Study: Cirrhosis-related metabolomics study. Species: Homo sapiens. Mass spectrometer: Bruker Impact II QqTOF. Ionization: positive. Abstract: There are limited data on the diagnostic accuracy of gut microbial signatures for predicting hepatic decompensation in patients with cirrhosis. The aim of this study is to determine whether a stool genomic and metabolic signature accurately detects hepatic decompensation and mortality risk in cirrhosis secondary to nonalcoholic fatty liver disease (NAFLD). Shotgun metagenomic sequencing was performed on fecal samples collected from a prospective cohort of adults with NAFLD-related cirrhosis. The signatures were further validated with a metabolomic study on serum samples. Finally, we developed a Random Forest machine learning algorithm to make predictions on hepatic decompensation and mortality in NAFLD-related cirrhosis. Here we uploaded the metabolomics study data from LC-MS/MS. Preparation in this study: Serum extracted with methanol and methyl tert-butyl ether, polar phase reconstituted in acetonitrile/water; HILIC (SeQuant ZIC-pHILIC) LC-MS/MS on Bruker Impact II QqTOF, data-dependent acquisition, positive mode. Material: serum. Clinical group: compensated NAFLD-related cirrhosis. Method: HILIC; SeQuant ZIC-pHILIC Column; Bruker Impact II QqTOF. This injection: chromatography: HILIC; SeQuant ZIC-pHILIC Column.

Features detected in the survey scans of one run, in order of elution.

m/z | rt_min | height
105.034 | 8.62 | 1.4e3
158.123 | 8.63 | 9.8e2
204.110 | 8.63 | 9.2e2
494.336 | 8.63 | 4.2e2
112.117 | 8.64 | 6.9e2
284.106 | 8.69 | 4.7e2
134.032 | 8.70 | 1.6e3
135.070 | 8.70 | 1.5e3
102.096 | 8.70 | 1.5e3
152.062 | 8.70 | 1.1e3
99.048 | 8.70 | 6.2e2
146.087 | 8.74 | 1.8e3
114.133 | 8.74 | 1.3e3
523.371 | 8.79 | 6.5e2
88.044 | 8.79 | 5.1e2
168.075 | 8.84 | 2.5e3
146.123 | 8.94 | 1.3e3
148.081 | 8.94 | 9.3e2
768.594 | 8.94 | 5.6e2
789.849 | 8.99 | 2.4e3
179.011 | 8.99 | 9.8e2
100.116 | 8.99 | 7.5e2
283.142 | 8.99 | 5.9e2
921.442 | 9.04 | 1.1e3
767.318 | 9.09 | 7.9e2
230.165 | 9.09 | 7.4e2
759.858 | 9.19 | 1.6e3
525.750 | 9.19 | 1.6e3
786.337 | 9.19 | 1.3e3
221.098 | 9.19 | 1.2e3
847.384 | 9.23 | 2.6e3
200.135 | 9.23 | 2.0e3
181.077 | 9.23 | 1.2e3
380.264 | 9.23 | 6.6e2
806.581 | 9.28 | 2.1e3
732.562 | 9.28 | 1.3e3
591.799 | 9.28 | 1.2e3
729.601 | 9.28 | 1.2e3
825.402 | 9.28 | 1.0e3
341.182 | 9.28 | 8.6e2
730.542 | 9.28 | 5.8e2
808.595 | 9.33 | 2.5e3
84.085 | 9.33 | 1.5e3
809.595 | 9.33 | 1.2e3
789.621 | 9.33 | 9.2e2
772.602 | 9.33 | 9.0e2
279.107 | 9.33 | 8.5e2
834.610 | 9.33 | 7.6e2
742.584 | 9.33 | 7.3e2
343.197 | 9.33 | 6.5e2
690.572 | 9.33 | 6.5e2
744.562 | 9.33 | 5.9e2
794.614 | 9.33 | 4.9e2
900.379 | 9.38 | 2.1e3
144.071 | 9.38 | 1.6e3
812.625 | 9.38 | 1.6e3
731.616 | 9.38 | 1.6e3
676.559 | 9.38 | 1.5e3
525.384 | 9.38 | 1.4e3
734.580 | 9.38 | 1.3e3
597.778 | 9.38 | 9.9e2
657.298 | 9.38 | 9.7e2
215.146 | 9.38 | 8.2e2
717.600 | 9.38 | 5.9e2
766.581 | 9.38 | 4.5e2
225.098 | 9.43 | 2.0e3
424.351 | 9.43 | 1.7e3
811.673 | 9.43 | 1.1e3
813.688 | 9.43 | 1.1e3
663.277 | 9.43 | 6.0e2
154.059 | 9.48 | 1.6e3
241.162 | 9.53 | 2.6e3
69.037 | 9.53 | 6.2e2
109.033 | 9.58 | 1.4e3
86.064 | 9.63 | 1.5e3
136.053 | 9.68 | 2.0e3
599.557 | 9.68 | 5.2e2
300.286 | 9.73 | 2.2e3
88.043 | 9.78 | 1.4e3
263.068 | 9.78 | 8.6e2
169.092 | 9.83 | 2.3e3
97.033 | 9.83 | 2.0e3
123.085 | 9.83 | 1.3e3
227.095 | 9.83 | 1.0e3
744.329 | 9.88 | 1.5e3
99.048 | 9.88 | 9.9e2
117.059 | 9.88 | 7.8e2
141.045 | 9.93 | 1.0e3
168.083 | 10.03 | 2.4e3
699.785 | 10.03 | 1.2e3
157.175 | 10.03 | 1.0e3
259.101 | 10.03 | 8.1e2
131.123 | 10.08 | 1.8e3
707.800 | 10.08 | 1.2e3
655.293 | 10.08 | 1.2e3
213.118 | 10.08 | 8.7e2
129.071 | 10.23 | 1.2e3
814.366 | 10.23 | 9.2e2
495.072 | 10.24 | 1.2e3
213.105 | 10.24 | 9.9e2
